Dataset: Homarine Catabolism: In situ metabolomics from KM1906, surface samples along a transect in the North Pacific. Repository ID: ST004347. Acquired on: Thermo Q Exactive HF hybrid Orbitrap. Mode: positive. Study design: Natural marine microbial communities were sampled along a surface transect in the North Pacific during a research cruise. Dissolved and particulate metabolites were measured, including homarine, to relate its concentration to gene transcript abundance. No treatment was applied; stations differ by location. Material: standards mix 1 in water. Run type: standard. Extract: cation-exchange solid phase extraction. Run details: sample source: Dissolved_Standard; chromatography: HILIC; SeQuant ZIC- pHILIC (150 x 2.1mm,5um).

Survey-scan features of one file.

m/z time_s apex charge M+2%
141.139 717 2.7e4 - -
67.042 717 2.5e4 - -
208.127 717 2.3e4 - -
662.159 717 2.3e4 - -
319.049 717 2.0e4 - -
322.911 717 1.9e4 - -
85.040 717 1.7e4 - -
150.065 718 3.9e4 - -
684.141 718 3.0e4 - -
346.038 718 2.8e4 - -
396.019 718 2.7e4 - -
323.102 718 2.5e4 - -
213.160 718 2.4e4 - -
258.110 718 2.3e4 - -
474.894 718 2.2e4 - -
420.332 718 1.8e4 - -
195.122 718 1.7e4 - -
393.032 719 6.5e4 - -
226.038 719 5.4e4 - -
227.260 719 2.3e4 - -
126.066 719 2.0e4 - -
89.080 719 1.8e4 - -
166.050 719 1.7e4 - -
253.999 720 3.9e4 - -
96.056 720 2.3e4 - -
207.998 720 1.8e4 - -
214.006 721 1.1e5 - -
170.043 721 6.5e4 - -
525.005 721 2.5e4 - -
251.985 721 1.7e4 - -
98.061 721 1.7e4 - -
233.039 722 2.0e4 - -
339.078 722 2.0e4 - -
590.055 722 1.9e4 - -
312.068 723 4.2e4 - -
361.060 723 3.8e4 - -
415.003 723 3.8e4 - -
455.034 723 3.6e4 - -
433.052 723 3.4e4 - -
268.061 723 2.6e4 - -
159.149 723 2.3e4 - -
300.885 723 2.2e4 - -
284.295 723 1.9e4 - -
128.107 723 1.8e4 - -
136.062 724 9.8e4 - -
399.063 724 5.9e4 - -
249.016 724 4.6e4 - -
202.071 724 4.4e4 - -
485.012 724 3.8e4 - -
227.034 724 3.7e4 - -
334.050 724 2.6e4 - -
247.982 724 2.3e4 - -
127.087 724 2.1e4 - -
568.073 724 2.1e4 - -
421.020 725 1.1e5 - -
200.089 725 3.1e4 - -
125.108 725 2.8e4 - -
469.009 725 2.6e4 - -
353.107 725 2.4e4 - -
383.041 725 2.2e4 - -
239.128 725 2.2e4 - -
185.072 725 2.1e4 - -
183.161 725 2.0e4 - -
241.059 725 2.0e4 - -
207.018 725 1.8e4 - -
178.123 725 1.7e4 - -
340.349 725 1.7e4 - -
552.152 726 3.0e4 - -
731.122 726 2.4e4 - -
78.956 726 2.2e4 - -
153.077 726 2.1e4 - -
73.065 726 1.8e4 - -
200.103 727 7.5e4 - -
254.081 727 3.6e4 - -
153.063 727 3.2e4 - -
401.034 727 2.8e4 - -
380.055 727 2.6e4 - -
356.989 727 2.5e4 - -
216.057 727 2.4e4 - -
277.059 727 2.2e4 - -
208.127 727 2.1e4 - -
426.048 728 6.7e4 - -
141.066 728 5.0e4 - -
375.090 728 4.2e4 - -
356.881 728 2.7e4 - -
171.138 728 2.6e4 - -
199.169 728 2.4e4 - -
264.046 728 2.3e4 - -
574.134 728 2.2e4 - -
265.140 728 2.1e4 - -
421.045 728 2.0e4 - -
447.027 729 1.0e5 - -
133.097 729 5.0e4 - -
582.104 729 3.9e4 - -
281.058 729 3.3e4 - -
130.098 729 3.2e4 - -
530.170 729 3.2e4 - -
157.029 729 2.4e4 - -
257.153 729 2.3e4 - -
538.141 729 6.7e4 - -
